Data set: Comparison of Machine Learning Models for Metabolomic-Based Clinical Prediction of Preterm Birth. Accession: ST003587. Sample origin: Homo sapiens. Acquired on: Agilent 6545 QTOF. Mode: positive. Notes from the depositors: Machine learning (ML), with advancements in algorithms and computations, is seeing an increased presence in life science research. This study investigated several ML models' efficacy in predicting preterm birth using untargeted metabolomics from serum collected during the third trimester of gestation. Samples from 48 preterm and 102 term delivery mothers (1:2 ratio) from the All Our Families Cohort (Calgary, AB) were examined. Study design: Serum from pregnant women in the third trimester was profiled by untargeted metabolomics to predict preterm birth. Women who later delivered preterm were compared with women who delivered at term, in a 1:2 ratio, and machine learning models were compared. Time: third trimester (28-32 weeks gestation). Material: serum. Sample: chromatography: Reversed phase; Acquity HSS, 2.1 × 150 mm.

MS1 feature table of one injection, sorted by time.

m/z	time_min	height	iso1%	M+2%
247.072	2.03	3.2e3	-	-
183.063	2.03	9.9e2	-	-
217.154	2.04	2.2e3	-	-
239.077	2.04	6.4e2	-	-
228.574	2.04	7.3e2	-	-
200.128	2.04	5.3e2	-	-
234.133	2.05	1.7e3	-	-
195.063	2.05	6.4e2	-	-
262.128	2.06	7.9e2	-	-
321.141	2.06	5.5e2	-	-
246.133	2.08	5.7e2	-	-
239.175	2.09	6.2e2	-	-
88.075	2.10	1.1e3	-	-
181.133	2.10	6.7e2	-	-
144.048	2.11	2.2e3	-	-
170.154	2.11	8.1e2	-	-
118.046	2.13	8.5e2	-	-
198.074	2.14	2.9e3	-	-
122.096	2.14	1.0e3	-	-
189.043	2.14	1.4e3	-	-
156.026	2.15	1.4e3	-	-
74.975	2.15	6.1e2	-	-
157.084	2.16	1.9e3	-	-
127.073	2.16	9.6e2	-	-
164.920	2.16	6.1e2	-	-
187.094	2.17	3.1e3	9	-
156.063	2.17	1.0e3	-	-
198.113	2.19	3.1e3	-	-
216.123	2.19	1.7e3	-	-
215.089	2.19	1.3e3	-	-
242.100	2.19	2.0e3	-	-
191.079	2.20	2.8e3	10	-
101.060	2.21	1.1e3	-	-
227.052	2.21	7.0e2	-	-
99.044	2.22	1.7e3	-	-
155.001	2.22	1.4e3	-	-
299.047	2.22	7.7e2	-	-
124.076	2.22	6.9e2	-	-
124.028	2.22	2.2e3	-	-
247.049	2.22	1.9e3	-	-
173.012	2.22	9.8e2	-	-
277.065	2.22	6.0e2	-	-
98.518	2.23	1.6e3	-	-
240.083	2.23	1.0e3	-	-
289.125	2.23	5.8e2	-	-
162.091	2.23	5.6e2	-	-
228.969	2.23	5.4e2	-	-
260.149	2.24	1.9e3	-	-
139.036	2.24	1.6e3	-	-
320.095	2.24	7.4e2	-	-
190.105	2.25	2.2e3	-	-
157.047	2.25	2.6e3	-	-
282.131	2.26	1.9e3	-	-
186.074	2.26	6.1e2	-	-
170.044	2.26	6.0e2	-	-
242.139	2.27	9.2e2	-	-
204.123	2.29	9.6e2	-	-
228.066	2.29	7.2e2	-	-
146.063	2.29	1.8e3	-	-
193.045	2.29	9.3e2	-	-
113.060	2.30	7.9e2	-	-
247.129	2.31	9.3e2	-	-
216.196	2.33	6.1e2	-	-
68.993	2.34	1.3e3	-	-
237.110	2.35	5.1e2	-	-
155.068	2.37	7.5e2	-	-
203.089	2.37	7.3e2	-	-
156.063	2.37	1.9e3	-	-
164.032	2.39	7.8e2	-	-
160.097	2.39	5.7e2	-	-
141.958	2.40	2.5e3	-	-
130.086	2.43	3.2e3	-	-
157.096	2.45	2.5e3	-	-
111.091	2.46	1.5e3	-	-
152.069	2.46	1.4e3	-	-
229.104	2.46	7.3e2	-	-
192.065	2.46	5.6e2	-	-
234.133	2.47	2.9e3	12	-
136.075	2.47	9.3e2	-	-
334.173	2.48	5.2e2	-	-
141.052	2.48	5.0e2	-	-
209.092	2.48	3.0e3	-	-
227.186	2.48	1.0e3	-	-
203.023	2.48	5.7e2	-	-
202.143	2.49	1.3e3	-	-
168.063	2.49	1.2e3	-	-
182.079	2.50	6.2e2	-	-
260.149	2.50	6.1e2	-	-
215.053	2.50	2.4e3	-	-
216.123	2.50	8.2e2	-	-
247.105	2.51	7.5e2	-	-
275.109	2.52	8.4e2	-	-
226.105	2.52	7.2e2	-	-
122.087	2.54	9.3e2	-	-
105.069	2.55	8.8e2	-	-
280.091	2.55	5.6e2	-	-
191.078	2.55	5.0e2	-	-
91.054	2.56	2.2e3	-	-
172.096	2.56	1.2e3	-	-
239.088	2.56	6.0e2	-	-
188.068	2.56	3.5e3	-	-
93.070	2.56	1.2e3	-	-
283.165	2.57	1.3e3	-	-
250.038	2.57	1.0e3	-	-
282.119	2.57	6.8e2	-	-
243.083	2.57	1.5e3	-	-
210.050	2.58	3.0e3	-	-
225.123	2.58	1.9e3	-	-
102.046	2.58	1.0e3	-	-
296.079	2.58	7.1e2	-	-
119.072	2.58	6.5e2	-	-
118.065	2.58	7.1e2	-	-
189.072	2.59	6.5e2	-	-
77.039	2.59	6.8e2	-	-
310.127	2.60	6.1e2	-	-
471.230	2.61	1.3e3	-	-
265.154	2.61	6.3e2	-	-
98.059	2.61	6.1e2	-	-
189.043	2.62	2.7e3	-	-
273.094	2.62	7.0e2	-	-
92.536	2.62	1.5e3	-	-
118.046	2.62	1.4e3	-	-
328.138	2.62	1.3e3	-	-
87.080	2.62	8.6e2	-	-
211.057	2.62	7.8e2	-	-
167.067	2.62	5.6e2	-	-
193.045	2.63	7.6e2	-	-
175.107	2.64	1.2e3	-	-
221.089	2.64	5.7e2	-	-
191.068	2.64	5.3e2	-	-
222.127	2.65	9.2e2	-	-
113.059	2.65	7.9e2	-	-
224.089	2.66	9.3e2	-	-
199.058	2.66	2.9e3	-	-
227.089	2.67	4.0e3	-	-
221.127	2.67	6.7e2	-	-
90.028	2.67	7.1e2	-	-
173.080	2.68	1.2e3	-	-
187.057	2.69	1.0e3	-	-
215.125	2.70	9.4e2	-	-
285.177	2.71	2.6e3	13	-
99.003	2.71	1.3e3	-	-
204.123	2.71	1.0e3	-	-
237.107	2.71	6.4e2	-	-
114.091	2.71	2.0e3	-	-
158.118	2.72	1.6e3	-	-
90.091	2.72	3.0e3	-	-
125.071	2.72	2.9e3	-	-
216.054	2.72	5.5e2	-	-
133.105	2.73	1.6e3	-	-
106.041	2.73	7.4e2	-	-
170.081	2.74	5.8e2	-	-
180.101	2.75	9.3e2	-	-
190.143	2.75	7.8e2	-	-
169.083	2.76	1.1e3	-	-
270.144	2.76	6.4e2	-	-
97.065	2.77	7.1e2	-	-
139.075	2.78	3.1e3	-	-
186.074	2.78	1.4e3	-	-
97.007	2.78	1.1e3	-	-
100.019	2.78	5.8e2	-	-
120.531	2.79	1.9e3	-	-
107.950	2.79	1.6e3	-	-
146.041	2.79	9.7e2	-	-
165.052	2.79	6.7e2	-	-
179.067	2.79	5.9e2	-	-
279.131	2.79	7.0e2	-	-
327.227	2.79	6.4e2	-	-
125.060	2.80	1.9e3	-	-
128.517	2.80	6.1e2	-	-
245.032	2.80	5.0e2	-	-
195.063	2.80	8.3e2	-	-
217.104	2.80	7.1e2	-	-
169.065	2.80	6.3e2	-	-
130.966	2.80	6.1e2	-	-
326.243	2.81	7.5e2	-	-
295.127	2.81	6.9e2	-	-
239.088	2.82	9.4e2	-	-
240.084	2.82	6.7e2	-	-
179.084	2.82	6.4e2	-	-
291.136	2.83	5.5e2	-	-
164.068	2.83	1.2e3	-	-
61.508	2.83	5.4e2	-	-
205.094	2.84	7.6e2	-	-
216.123	2.84	2.1e3	14	-
334.173	2.84	1.5e3	17	-
307.162	2.85	1.5e3	-	-
224.126	2.85	8.6e2	-	-
269.149	2.85	5.4e2	-	-
321.141	2.85	2.8e3	-	-
299.159	2.85	9.8e2	-	-
120.980	2.85	5.7e2	-	-
185.078	2.86	2.4e3	-	-
147.052	2.86	1.1e3	-	-
263.080	2.86	5.3e2	-	-
102.970	2.87	3.3e3	-	-
320.157	2.87	1.4e3	-	-
123.092	2.87	1.2e3	-	-
221.089	2.88	6.4e2	-	-
171.063	2.88	3.0e3	-	-
207.088	2.89	2.5e3	-	-
215.089	2.89	1.1e3	-	-
130.065	2.89	7.4e2	-	-
212.128	2.89	6.8e2	-	-
224.090	2.90	1.5e3	-	-
242.138	2.90	1.1e3	-	-
155.068	2.90	7.4e2	-	-
167.067	2.90	2.0e3	-	-
315.190	2.90	5.2e2	-	-
152.107	2.90	5.0e2	-	-
70.012	2.91	3.0e3	-	-
244.154	2.92	2.2e3	-	-
229.104	2.92	2.9e3	-	-
144.102	2.92	5.4e2	-	-
302.147	2.93	1.4e3	20	-
227.126	2.93	5.3e2	-	-
135.945	2.94	1.0e3	-	-
90.008	2.95	7.4e2	-	-
102.091	2.95	3.2e3	-	-
209.078	2.95	1.0e3	-	-
133.051	2.95	5.4e2	-	-
88.509	2.95	5.1e2	-	-
126.091	2.95	5.0e2	-	-
164.068	2.96	1.4e3	-	-
80.993	2.96	7.2e2	-	-
279.074	2.96	3.7e3	12	-
219.053	2.96	2.2e3	-	-
107.541	2.96	1.1e3	-	-
233.077	2.96	8.8e2	-	-
117.039	2.97	3.3e3	-	-
212.149	2.97	5.4e2	-	-
116.070	2.98	2.2e3	-	-
87.028	2.98	7.0e2	-	-
181.047	2.98	3.8e3	-	-
138.053	2.98	2.8e3	-	-
188.031	2.98	8.9e2	-	-
108.080	2.98	8.2e2	-	-
125.107	2.99	2.8e3	-	-
242.100	2.99	1.3e3	-	-
220.117	2.99	8.4e2	-	-
273.094	2.99	1.5e3	-	-
379.710	3.00	7.7e2	40	-
231.084	3.01	2.3e3	-	-
121.521	3.01	1.2e3	-	-
180.063	3.01	9.6e2	-	-
395.178	3.01	8.8e2	-	-
147.030	3.01	7.4e2	-	-
84.959	3.02	3.2e3	-	-
245.099	3.02	2.9e3	17	-
437.311	3.02	1.2e3	-	-
128.070	3.02	5.7e2	-	-
78.997	3.03	1.8e3	-	-
207.024	3.03	1.6e3	-	-
305.119	3.03	8.4e2	-	-
249.159	3.03	6.3e2	-	-
214.143	3.03	5.5e2	-	-
247.012	3.03	5.2e2	-	-
91.504	3.03	5.1e2	-	-
249.064	3.03	5.0e2	-	-
289.125	3.03	1.0e3	-	-
178.123	3.03	5.8e2	-	-
146.118	3.04	5.9e2	-	-
226.105	3.04	2.1e3	-	-
111.044	3.04	8.3e2	-	-
173.079	3.05	2.3e3	-	-
260.149	3.05	5.0e2	-	-
211.144	3.06	8.8e2	-	-
218.138	3.06	5.6e2	-	-
257.149	3.06	1.1e3	-	-
192.063	3.06	8.7e2	-	-
167.067	3.07	1.6e3	-	-
238.107	3.07	1.4e3	-	-
183.072	3.07	1.0e3	-	-
254.099	3.07	6.3e2	-	-
293.146	3.08	5.8e2	-	-
257.099	3.08	1.9e3	-	-
176.073	3.08	8.5e2	-	-
229.068	3.09	3.4e3	10	-
182.078	3.09	1.5e3	-	-
432.223	3.09	1.5e3	-	-
279.131	3.09	1.1e3	-	-
190.047	3.09	8.1e2	-	-
95.086	3.09	8.0e2	-	-
130.527	3.09	7.3e2	-	-
207.060	3.09	6.2e2	-	-
215.089	3.09	1.3e3	-	-
233.070	3.09	7.4e2	-	-
279.170	3.09	6.3e2	-	-
169.097	3.09	5.8e2	-	-
201.073	3.10	3.0e3	-	-
239.089	3.10	2.1e3	-	-
247.129	3.10	6.8e2	-	-
465.245	3.10	5.0e2	-	-
144.102	3.10	9.2e2	-	-
259.115	3.11	7.9e2	-	-
110.059	3.11	7.3e2	-	-
244.190	3.12	6.6e2	-	-
109.041	3.13	6.3e2	-	-
155.065	3.13	5.6e2	-	-
263.080	3.14	1.2e3	-	-
96.033	3.14	5.2e2	-	-
133.051	3.15	9.2e2	-	-
129.554	3.15	5.6e2	-	-
124.076	3.15	7.5e2	-	-
243.083	3.16	3.2e3	12	-
224.089	3.16	2.1e3	-	-
87.028	3.16	1.2e3	-	-
200.128	3.16	5.0e2	-	-
144.080	3.16	6.4e2	-	-
263.136	3.16	5.1e2	-	-
107.541	3.17	2.0e3	-	-
332.205	3.17	8.8e2	-	-
225.122	3.17	7.3e2	-	-
471.229	3.17	7.1e2	-	-
97.065	3.17	6.4e2	-	-
205.045	3.17	7.5e2	-	-
242.100	3.18	7.8e2	-	-
149.057	3.18	6.2e2	-	-
319.162	3.19	2.9e3	-	-
213.073	3.19	2.7e3	13	-
249.120	3.19	5.0e2	-	-
156.102	3.19	5.8e2	-	-
193.083	3.20	1.8e3	-	-
152.107	3.20	5.3e2	-	-
121.520	3.20	5.2e2	-	-
176.128	3.20	7.8e2	-	-
100.112	3.21	8.1e2	-	-
379.183	3.21	6.9e2	-	-
277.123	3.21	5.5e2	-	-
185.128	3.21	3.1e3	-	-
146.118	3.21	1.3e3	-	-
168.101	3.21	5.8e2	-	-
126.091	3.22	5.5e2	-	-
380.253	3.23	5.9e2	-	-
208.094	3.24	2.8e3	-	-
320.165	3.24	5.5e2	-	-
143.070	3.24	2.4e3	-	-
266.100	3.24	5.5e2	-	-
115.075	3.24	5.0e2	-	-
165.052	3.25	1.0e3	-	-
214.143	3.25	1.5e3	-	-
237.084	3.26	1.4e3	-	-
257.099	3.26	2.7e3	-	-
276.143	3.26	1.6e3	-	-
283.165	3.26	1.4e3	17	-
113.060	3.26	7.0e2	-	-
153.052	3.26	6.5e2	-	-
102.033	3.26	5.1e2	-	-
140.107	3.27	2.3e3	-	-
165.112	3.27	1.6e3	-	-
175.034	3.27	1.1e3	-	-
335.157	3.27	8.2e2	-	-
472.683	3.27	7.1e2	-	-
222.146	3.27	6.9e2	-	-
249.064	3.27	6.8e2	-	-
491.656	3.27	1.6e3	40	-
303.140	3.27	1.5e3	-	-
220.146	3.27	1.3e3	-	-
966.338	3.27	8.2e2	39	-
105.525	3.27	7.9e2	-	-
944.356	3.27	7.1e2	-	-
139.051	3.27	5.1e2	-	-
221.091	3.28	8.7e2	-	-
164.068	3.28	8.7e2	-	-
113.541	3.29	7.4e2	-	-
231.053	3.29	5.9e2	-	-
306.150	3.29	2.4e3	-	-
185.115	3.29	1.8e3	-	-
189.075	3.30	1.3e3	-	-
309.180	3.30	1.1e3	-	-
250.105	3.30	1.8e3	16	-
243.119	3.30	8.1e2	-	-
230.071	3.31	1.8e3	-	-
194.079	3.31	8.7e2	-	-
209.078	3.32	3.3e3	-	-
191.092	3.32	1.7e3	-	-
111.080	3.32	1.0e3	-	-
187.076	3.32	8.5e2	-	-
222.112	3.32	8.1e2	-	-
152.107	3.32	9.4e2	-	-
195.074	3.33	1.3e3	-	-
287.110	3.33	1.2e3	-	-
196.094	3.33	6.6e2	-	-
192.099	3.33	6.3e2	-	-
225.073	3.33	2.4e3	13	-
273.130	3.33	5.6e2	-	-
542.294	3.35	3.9e3	26	-
277.115	3.35	1.3e3	-	-
351.151	3.35	1.1e3	-	-
115.076	3.35	7.1e2	-	-
221.039	3.35	5.3e2	-	-
182.078	3.35	2.0e3	-	-
329.090	3.35	5.3e2	-	-
378.199	3.35	5.1e2	-	-
145.086	3.36	2.4e3	-	-
167.067	3.36	1.6e3	-	-
109.064	3.36	1.6e3	-	-
391.130	3.36	1.2e3	-	-
293.090	3.36	1.1e3	-	-
228.123	3.36	9.8e2	-	-
